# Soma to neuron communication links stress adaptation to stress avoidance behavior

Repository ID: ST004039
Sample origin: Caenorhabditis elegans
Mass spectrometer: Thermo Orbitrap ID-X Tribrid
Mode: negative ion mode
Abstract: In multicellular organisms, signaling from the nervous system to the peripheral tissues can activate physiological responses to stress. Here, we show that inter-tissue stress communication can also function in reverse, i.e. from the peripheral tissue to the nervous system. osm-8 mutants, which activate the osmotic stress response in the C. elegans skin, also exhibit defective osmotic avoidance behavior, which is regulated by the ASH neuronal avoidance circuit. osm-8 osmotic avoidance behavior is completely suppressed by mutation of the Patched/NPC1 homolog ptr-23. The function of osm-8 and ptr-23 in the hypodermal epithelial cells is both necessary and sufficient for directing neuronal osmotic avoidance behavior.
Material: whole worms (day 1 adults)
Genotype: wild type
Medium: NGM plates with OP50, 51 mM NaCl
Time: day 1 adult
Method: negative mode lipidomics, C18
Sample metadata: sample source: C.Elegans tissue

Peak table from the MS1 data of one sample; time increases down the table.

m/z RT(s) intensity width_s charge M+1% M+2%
854.5878 1028 4.1e5 8 - - -
708.6140 1028 3.7e5 8 1 55 -
741.5674 1028 2.1e5 6 - - -
768.5902 1028 2.1e5 6 - - -
648.5931 1028 1.1e5 6 - - -
835.6044 1028 8.5e4 6 - - -
507.3537 1028 4.8e4 18 - - -
746.5696 1029 1.9e5 6 - - -
828.3916 1029 1.6e5 6 - - -
610.5766 1029 9.0e4 6 - - -
477.1971 1029 4.6e4 14 - - -
847.6892 1031 3.1e5 9 1 40 -
812.6594 1031 3.0e5 6 - - -
1396.1690 1031 2.9e5 9 1 98 -
628.5435 1031 2.3e5 8 - - -
638.5721 1031 2.1e5 8 - - -
270.2517 1031 6.3e4 26 - - -
796.6292 1032 3.5e5 12 1 74 -
900.6683 1032 3.4e5 9 1 52 -
752.6034 1032 3.2e5 8 - - -
710.5924 1032 2.9e5 9 - - -
752.5497 1032 2.6e5 8 - - -
622.5439 1032 2.5e5 6 1 50 -
706.6099 1032 2.3e5 9 - - -
682.5274 1032 2.0e5 8 - - -
750.6237 1032 1.7e5 6 - - -
810.6453 1032 1.5e5 9 - - -
738.6244 1032 1.1e5 11 - - -
443.1917 1032 6.4e4 59 - - -
772.5369 1034 4.8e5 9 1 57 -
906.8477 1034 4.4e5 9 1 48 -
686.6206 1034 4.3e5 6 - - -
665.5827 1034 4.0e5 8 1 26 -
683.5632 1034 4.0e5 8 - - -
714.5870 1034 3.4e5 8 1 37 -
599.5253 1034 2.9e5 11 - - -
711.5883 1034 2.9e5 9 1 37 -
712.6084 1034 2.3e5 8 - - -
862.6530 1034 2.3e5 9 1 52 -
878.8164 1034 2.3e5 9 1 44 -
838.6761 1034 2.2e5 9 1 44 -
762.5908 1034 1.8e5 8 - - -
854.6713 1034 1.7e5 8 - - -
752.6399 1034 1.5e5 9 - - -
882.7028 1034 1.3e5 9 - - -
696.5769 1034 1.2e5 8 - - -
794.6507 1034 1.2e5 8 - - -
515.2858 1034 1.0e5 23 - - -
784.6294 1034 8.5e4 8 - - -
435.2594 1034 6.6e4 50 - - -
698.5929 1035 4.7e5 9 1 50 -
780.5642 1035 2.7e5 8 - - -
705.5669 1035 2.6e5 9 1 61 -
313.0782 1035 2.3e5 5 - - -
740.6038 1035 2.1e5 8 1 61 -
742.6185 1035 1.4e5 12 - - -
822.6002 1037 2.5e5 6 - - -
877.7001 1037 2.1e5 8 - - -
345.2278 1037 8.9e4 59 - - -
757.6218 1037 6.7e4 6 - - -
545.2598 1037 5.9e4 55 - - -
300.1531 1037 5.6e4 27 - - -
941.6922 1038 3.1e5 6 - - -
776.6396 1038 2.9e5 6 1 39 -
485.2387 1038 5.4e4 34 - - -
690.5799 1040 3.8e5 6 1 47 27
814.5858 1040 3.7e5 6 1 60 -
648.5928 1040 1.6e5 8 - - -
800.6610 1040 1.5e5 6 - - -
892.7152 1040 1.5e5 12 - - -
391.1605 1040 7.3e4 66 - - -
385.2591 1040 6.2e4 55 - - -
519.2444 1040 6.2e4 91 - - -
429.1762 1040 6.1e4 53 - - -
341.2692 1040 5.3e4 30 - - -
758.6141 1041 4.4e5 6 1 50 -
666.6037 1041 3.8e5 8 - - -
741.6250 1041 1.1e5 11 - - -
817.6551 1041 9.4e4 12 - - -
744.6350 1041 9.2e4 9 - - -
253.1082 1041 8.3e4 172 - - -
531.3171 1041 7.9e4 11 - - -
533.2600 1041 7.2e4 24 - - -
261.1341 1041 7.0e4 58 - - -
443.2646 1041 6.2e4 26 - - -
355.1393 1041 6.0e4 132 - - -
397.3318 1041 5.3e4 29 - - -
1036.6877 1041 5.3e4 6 - - -
385.1498 1041 4.9e4 24 - - -
441.3217 1041 4.5e4 8 - - -
934.6973 1043 3.1e5 6 1 59 -
972.6430 1043 2.0e5 6 - - -
329.1240 1043 1.1e5 58 - - -
680.5824 1043 9.9e4 6 - - -
451.2181 1043 7.5e4 55 - - -
316.1480 1043 6.5e4 27 - - -
447.2596 1043 6.3e4 53 - - -
551.2708 1043 5.6e4 20 - - -
421.2438 1043 5.5e4 26 - - -
535.3120 1043 5.1e4 27 - - -
